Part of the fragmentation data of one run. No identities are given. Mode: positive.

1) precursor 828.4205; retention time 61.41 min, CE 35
strong (>30%): 494.3026 615.6487 761.4946 763.8101 772.9185 784.5775 796.4117 806.3306 809.7939 810.5594
medium (5-30%): 288.1507 290.2491 315.2303 398.7532 407.2313 468.8503 510.4355 513.5427 535.9200 575.0216 580.3657 605.4416 616.5942 621.6719 646.3304 649.4540 651.3027 656.3475 662.6663 712.3699 728.5306 740.0316 741.8301 777.5833 811.4412 813.1944

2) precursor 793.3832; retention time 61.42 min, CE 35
strong (>30%): 308.2667 323.1620 415.3788 416.3364 433.4028 434.4469 451.6786 452.4971 469.3565 775.8203 776.4617
medium (5-30%): 253.2450 274.1260 281.3006 300.2138 307.2461 317.3884 342.3096 350.6526 359.4098 374.4103 378.2696 382.1927 390.3701 392.2558 470.3112 546.9153 587.2316 613.4092 614.3004 647.2772 653.3701 660.3851 710.1313 727.9755 750.2316

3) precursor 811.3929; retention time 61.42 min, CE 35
strong (>30%): 631.8531 683.2654 713.5236 734.5469 758.1426 783.9205 790.1756 794.3651
medium (5-30%): 341.3790 368.3668 403.4562 422.3449 432.7911 453.1866 478.5395 509.2488 519.4018 542.5571 580.0073 590.1893 621.3947 643.1964 649.2379 650.4664 661.8813 665.5862 668.0895 685.4633 698.5974 726.5698 733.2051 754.6356 765.2834 768.2480 778.2345 792.8963

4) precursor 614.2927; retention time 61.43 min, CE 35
strong (>30%): 556.2699 596.1508
medium (5-30%): 569.4100 570.4047 578.4731 597.3310
weak (<5%): 425.4183 448.3191 472.1824 488.3224 495.1515 532.7307 577.5793 584.8747 589.1591 590.4324

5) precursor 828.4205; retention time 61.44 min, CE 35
strong (>30%): 449.1953 811.4545
medium (5-30%): 268.2515 271.0051 388.4037 413.0447 415.9226 436.3896 459.0065 469.4347 477.4525 528.2881 529.1738 537.4229 547.2855 555.4102 562.9512 567.4835 589.7092 593.2942 616.9374 639.3981 645.6103 653.2820 657.4291 682.1868 694.5468 697.3958 714.6501 718.1146 742.9752 750.8323 760.0526 769.9809 800.1836 810.7612

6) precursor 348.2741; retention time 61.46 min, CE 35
strong (>30%): 172.8639 295.1993
medium (5-30%): 154.9908 213.0396 313.2145 330.3517 331.2855
weak (<5%): 109.0279 271.2709 285.2172 302.3631 305.3029 320.1670 329.6756

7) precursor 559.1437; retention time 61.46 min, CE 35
strong (>30%): 530.5259 540.6100 541.2872
medium (5-30%): 267.1036 292.7277 334.8516 342.2455 343.1306 344.1289 369.4350 383.2849 391.3128 434.2643 438.4042 439.0909 443.1677 459.2795 469.8320 474.3863 478.0432 478.7902 484.4014 491.7055 499.3858 511.3477 513.3056 514.3481 515.6974 521.1480 523.4796 524.7133 527.4810 528.8688 529.6854 534.2113 543.0175

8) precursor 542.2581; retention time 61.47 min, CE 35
strong (>30%): 241.1175 259.1436 471.2357 489.1933
medium (5-30%): 165.0692 199.2404 217.0726 223.1349 225.1798 230.8587 248.9047 253.2884 276.8770 297.2589 321.3920 349.3989 367.3868 368.1755 369.3282 374.1541 385.2469 413.3943 419.1259 425.3959 435.3344 452.9971 469.3323 488.2219 492.5004 505.6962 507.2623 511.3633 523.4219 524.2566 525.3226 532.5557

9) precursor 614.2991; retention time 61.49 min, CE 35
strong (>30%): 596.2517
medium (5-30%): 447.8839 533.9352 556.3179 569.2657 578.3824 595.3188 597.3335
weak (<5%): 266.9142 268.2039 335.0771 347.3628 394.1837 431.0988 443.5175 453.6895 460.1989 476.1088 490.1539 512.4835 547.4930 552.3055 553.2690 563.4406 570.5164

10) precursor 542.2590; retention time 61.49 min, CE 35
strong (>30%): 241.0861 471.1140 489.1285 524.0970
medium (5-30%): 165.0757 181.1872 199.1252 213.2380 223.2659 230.9793 248.9019 255.2495 259.1263 276.9944 281.1142 345.0443 349.3113 353.3664 367.2159 395.3306 398.1783 441.4952 452.8180 461.5662 481.3682 482.1398 495.8542 506.3265 507.2542 514.1982 523.2180 525.0449
weak (<5%): 283.0433 303.2363 479.4156 500.4838

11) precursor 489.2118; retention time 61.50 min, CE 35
strong (>30%): 471.1743
medium (5-30%): 241.1958 257.2605 259.0362 271.2625 283.0767 309.2434 319.3116 336.1147 363.3212 367.2081 398.8528 406.8890 426.8723 428.5235 443.2543 445.2101 453.1868 461.2543 470.3415 472.3001 475.0902 480.7081
weak (<5%): 173.1747 217.1219 243.2939 305.2488 307.1196 351.2141 353.9292 371.4126 381.4621 390.9294 421.2287 435.4719 447.2850

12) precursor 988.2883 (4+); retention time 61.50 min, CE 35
strong (>30%): 859.4490 904.8662 970.2952 1067.1985 1116.7036 1117.3420 1201.8279 1238.5676 1356.2594
medium (5-30%): 643.4454 724.8615 743.3480 774.4160 802.8429 803.4835 825.4626 826.5209 855.2688 891.6089 905.7516 906.8799 909.0205 938.0549 941.7311 952.4644 969.5000 972.6682 1069.7490 1070.7864 1103.5532 1139.5936 1173.5236 1213.7515 1220.4487 1239.8043 1251.6521

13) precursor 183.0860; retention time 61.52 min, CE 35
strong (>30%): 146.9713 164.9781
medium (5-30%): 129.0177 141.9361
weak (<5%): 68.9177 99.0288 111.0240 123.0427

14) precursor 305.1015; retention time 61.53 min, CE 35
strong (>30%): 202.9854

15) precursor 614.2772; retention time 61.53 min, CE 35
strong (>30%): 556.2391 595.6157 596.3873
medium (5-30%): 299.3116 427.4714 429.4166 431.7280 448.2563 449.2788 450.0042 467.3251 497.2520 562.2689 569.4439 578.3053 597.2892
weak (<5%): 185.2058 266.8991 351.6699 381.3817 384.8856 425.3162 430.7297 464.3036 485.3568 516.4819 517.4285 533.2892 537.7014 541.8800 542.5089 551.3605 570.1702 572.8788 577.5752 586.3603

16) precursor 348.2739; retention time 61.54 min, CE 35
strong (>30%): 155.0375 173.0452 295.1322 313.1873
medium (5-30%): 213.0408 302.1933 312.3740 330.0918 331.0871
weak (<5%): 108.9587 287.1462 288.1408 290.1375 308.7989 339.3563

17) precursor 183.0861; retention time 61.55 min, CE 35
strong (>30%): 146.9834 165.0341
medium (5-30%): 128.9465 141.9518
weak (<5%): 68.9243 99.0505 111.0047 123.0527

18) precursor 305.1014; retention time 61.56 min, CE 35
strong (>30%): 203.0186

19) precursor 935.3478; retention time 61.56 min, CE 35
strong (>30%): 271.0314 519.0776
medium (5-30%): 433.2120 669.4684 687.2500 916.3566 917.3747
weak (<5%): 313.2121 605.3184 801.4780 818.3338 919.5927

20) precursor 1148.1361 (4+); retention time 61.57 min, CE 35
strong (>30%): 770.6680 827.1039 876.5350 905.0927 926.2450 961.5636 1334.3727 1334.9896 1370.1927 1419.8190 1469.0270 1609.9136
medium (5-30%): 601.0391 686.5234 714.0167 752.5299 762.4742 810.8658 817.8940 823.1302 832.3411 854.1277 855.6005 862.2963 869.9440 912.2023 938.2141 1084.7230 1282.0308 1325.4258 1349.5907 1419.0665 1439.1932 1469.7946 1525.3763 1582.3778

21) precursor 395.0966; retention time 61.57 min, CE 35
strong (>30%): 146.9666 377.3189
medium (5-30%): 165.0586 291.0485
weak (<5%): 118.9860 126.9091 231.0679 335.3632

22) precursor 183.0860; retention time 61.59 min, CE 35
strong (>30%): 146.9576 164.9719
medium (5-30%): 129.0169 141.9462
weak (<5%): 69.0359 98.9817 111.0138 123.0100

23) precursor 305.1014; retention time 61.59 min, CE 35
strong (>30%): 202.9953

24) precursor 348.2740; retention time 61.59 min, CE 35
strong (>30%): 172.9266 295.2844 312.8983
medium (5-30%): 155.0568 212.8976 329.2514 330.2595 331.1627
weak (<5%): 136.1017 185.9319 223.2502 231.9291 264.2949 277.3331 288.1909 304.0323 311.3514 320.2609

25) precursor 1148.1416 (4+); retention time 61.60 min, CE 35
strong (>30%): 1334.3746 1369.9445 1468.9219
medium (5-30%): 686.5017 705.1034 761.3982 770.8100 826.9441 831.7322 876.5977 926.0580 944.3269 961.4713 963.0560 984.7013 1335.1012 1358.0747 1419.5128 1506.4362 1525.3668 1526.2030 1609.4761 1673.3680
weak (<5%): 408.5234 648.0762 827.6112 952.8378 973.2659 985.9009 1057.0891 1081.9077 1111.7332 1130.0026 1341.0868 1420.4922 1560.0721

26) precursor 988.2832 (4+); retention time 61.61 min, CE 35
strong (>30%): 905.0836 909.1704 1067.4695 1116.6676 1117.3212 1202.2915 1356.6066
medium (5-30%): 579.3992 619.8358 725.0995 743.2132 774.5953 803.0331 859.6230 860.4440 904.3593 910.0430 952.3945 970.2893 975.2375 1068.2390 1070.1954 1109.3448 1117.9442 1119.4424 1139.4409 1173.3787 1174.1945 1201.5425 1220.6155 1238.4980 1239.5830 1357.4445
weak (<5%): 753.2844 791.5442 1221.7852

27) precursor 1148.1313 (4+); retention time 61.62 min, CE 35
strong (>30%): 961.6039 1334.5398 1369.9934 1419.5725
medium (5-30%): 770.6362 820.2477 827.5725 828.9683 876.5966 905.0935 912.1681 926.1996 938.4850 1010.5848 1335.2523 1361.1083 1370.6691 1420.2396 1468.8566 1469.5674 1525.3229 1525.9955 1582.4316
weak (<5%): 610.0983 752.9460 832.6260 868.0942 869.7437 958.7764 962.2755 962.8923 1009.3439 1053.4834 1102.5540 1343.7946 1421.2089

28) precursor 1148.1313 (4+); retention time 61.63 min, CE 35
strong (>30%): 1334.2633 1334.8943 1370.0402 1419.3042 1468.9141
medium (5-30%): 686.4313 714.0572 761.0732 770.3895 869.6279 876.5946 901.4833 905.0695 911.9596 925.9869 952.7764 961.6589 980.6505 996.8717 1010.7819 1037.4375 1047.4822 1079.5626 1102.1416 1111.0385 1111.9731 1121.6152 1130.1439 1193.9189 1209.2919 1366.7052 1452.4592 1525.4915 1581.9415 1673.5378 1910.1683

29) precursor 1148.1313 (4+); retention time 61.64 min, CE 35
strong (>30%): 599.5452 961.8601 997.4476 1086.2856 1129.4486 1251.0239 1373.8307 1486.6512
medium (5-30%): 707.6195 737.3842 739.1317 801.5123 802.5826 809.3798 817.2716 833.2491 873.4432 962.8328 985.5070 1103.5430 1111.4879 1334.0712 1418.2076
weak (<5%): 989.3770

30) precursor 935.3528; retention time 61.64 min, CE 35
strong (>30%): 271.0808 519.1223
medium (5-30%): 272.1693 433.1783 520.2425 669.3746 687.2897 917.4139
weak (<5%): 899.4713 918.3171

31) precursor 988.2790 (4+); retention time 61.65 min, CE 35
strong (>30%): 859.4269 904.8818 909.0889 970.5054 1067.1699 1067.8920 1116.5833 1117.2644 1173.3909 1201.9424 1238.4390 1251.6497 1356.6686
medium (5-30%): 620.2328 725.3813 743.3239 774.5946 791.3347 802.9272 810.8734 834.7412 860.4027 862.5170 900.1886 905.6053 923.5414 938.2632 963.1677 1026.6925 1069.7078 1139.9327 1203.1099 1220.4224 1239.4984 1357.4359 1622.5348

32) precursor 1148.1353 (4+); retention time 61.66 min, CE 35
strong (>30%): 876.4156 926.2615 961.5042 1334.3640 1334.9972 1419.5887 1469.3446
medium (5-30%): 452.3781 686.6865 697.8318 770.9663 791.4546 800.5975 819.9990 827.1636 855.8069 867.9762 869.8156 877.2203 890.7577 905.1140 912.4222 926.9817 962.1609 1129.8712 1369.9132 1370.5648 1420.6864 1468.7438 1525.7639 1526.4749 1582.3351 1609.8956
weak (<5%): 812.4550 813.3411 968.5083

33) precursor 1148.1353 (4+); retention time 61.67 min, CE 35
strong (>30%): 876.6364 926.0717 1334.3878 1369.8782
medium (5-30%): 552.3648 567.1041 690.3928 714.1243 752.4880 770.5396 818.4276 820.1141 826.8293 848.3198 855.6403 867.6903 905.1797 938.0023 961.6606 1115.1750 1129.5444 1250.3213 1253.2719 1336.7671 1419.3284 1469.0013 1477.9856 1525.5382 1609.3920 1673.2726
weak (<5%): 655.3265 686.6903 911.9661 1317.5570 1335.9835 1358.0918

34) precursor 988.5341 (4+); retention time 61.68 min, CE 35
strong (>30%): 904.8330 909.5428 1067.3328 1116.8416 1201.9719 1356.7244
medium (5-30%): 724.9802 743.3129 745.1799 774.5563 802.7625 803.4913 859.7000 908.8732 970.2603 1026.4521 1068.1853 1069.9274 1117.7573 1139.5579 1173.4089 1220.6733 1238.3115 1239.5635
weak (<5%): 480.5518 596.1812 937.7611 939.6217 944.2915 958.8977 1037.6144 1077.1399 1174.2404 1251.6042 1303.4142 1321.6486

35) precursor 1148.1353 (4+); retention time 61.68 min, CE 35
strong (>30%): 578.9270 626.7013 1015.5028 1044.0278 1102.5234 1129.3873 1478.6440 1554.8805 1798.0012 1891.2449 1955.8737
medium (5-30%): 665.3495 947.6152 953.1985 956.4652 959.8082 961.6625 972.8787 986.6440 1007.5291 1093.3861 1334.4161 1350.7926

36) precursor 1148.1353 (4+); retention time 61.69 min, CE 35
strong (>30%): 961.7247 1334.7421 1335.4192 1370.5496 1420.0536
medium (5-30%): 648.6953 686.7302 714.2270 770.4890 820.3917 827.1116 876.9250 905.3591 912.2405 917.3937 926.0479 926.7872 953.1561 962.4680 1334.0717 1336.0992 1369.8684 1419.3639 1468.9476 1469.5480 1525.7382 1526.5337 1582.3043 1610.1591
weak (<5%): 591.9246 678.0182 870.2106 877.5626 1122.1766 1420.9330 1674.2455

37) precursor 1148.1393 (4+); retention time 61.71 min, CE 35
strong (>30%): 985.7657 1108.0344 1129.7917 1334.6693 1419.7020
medium (5-30%): 377.1006 452.7847 468.2919 509.4483 541.4170 617.1932 662.6281 697.2902 821.3367 826.8068 877.6672 920.3842 943.0433 962.2274 966.7471 1013.0731 1027.5123 1076.1143 1083.8103 1088.8906 1112.2561 1121.3452 1333.4840 1370.0604 1426.7607

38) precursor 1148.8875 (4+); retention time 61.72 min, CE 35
strong (>30%): 1334.6980 1370.2311 1419.7899
medium (5-30%): 686.9307 770.7569 827.1899 876.3651 876.9700 905.2734 912.2542 926.1583 961.5345 962.2374 1335.5905 1370.9630 1419.1261 1420.5586 1469.0819 1469.9961 1525.8085 1526.5056
weak (<5%): 705.4443 761.8676 771.8599 806.3625 819.7823 828.1748 848.5659 867.7849 917.8430 938.4154 1358.4292 1427.9576 1609.7109 1610.4103 1674.3751

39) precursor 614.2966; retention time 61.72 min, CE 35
strong (>30%): 569.3571 595.3058 596.3389
medium (5-30%): 288.9714 366.1800 420.2426 423.3167 431.9321 437.2536 438.2088 448.1037 449.4934 450.1351 451.1105 461.1433 464.1585 477.3416 485.5010 490.3269 502.6940 513.3732 525.5081 526.5063 528.1205 537.2824 540.1823 556.1448 570.3934 574.3688 577.5084 579.5324 580.8548 585.1419 586.3109 597.3071
weak (<5%): 487.4312

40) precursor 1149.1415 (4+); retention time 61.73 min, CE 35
strong (>30%): 961.8438 1334.9578
medium (5-30%): 714.2532 770.7769 826.9714 827.6171 876.4017 877.0292 912.8832 925.7788 926.4082 927.1847 962.4922 1335.9301 1369.8854 1370.5994 1419.7985 1420.4916 1469.6628 1526.4241
weak (<5%): 686.3741 812.2040 818.6584 855.9554 867.7170 868.7843 869.8702 905.0050 905.7102 911.9626 963.2053 1371.7233 1421.1783 1470.5372 1582.2396 1609.8436

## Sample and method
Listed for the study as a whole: Petroselinum crispum, blank sample
Mass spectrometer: LTQ-FT (Thermo Fisher Scientific)
Sample: cultivar: Paramount; organism: Petroselinum crispum; tissue: shoot; treatment: cultivation shelf grown
Title: LC-MS analysis of parsley
Accession: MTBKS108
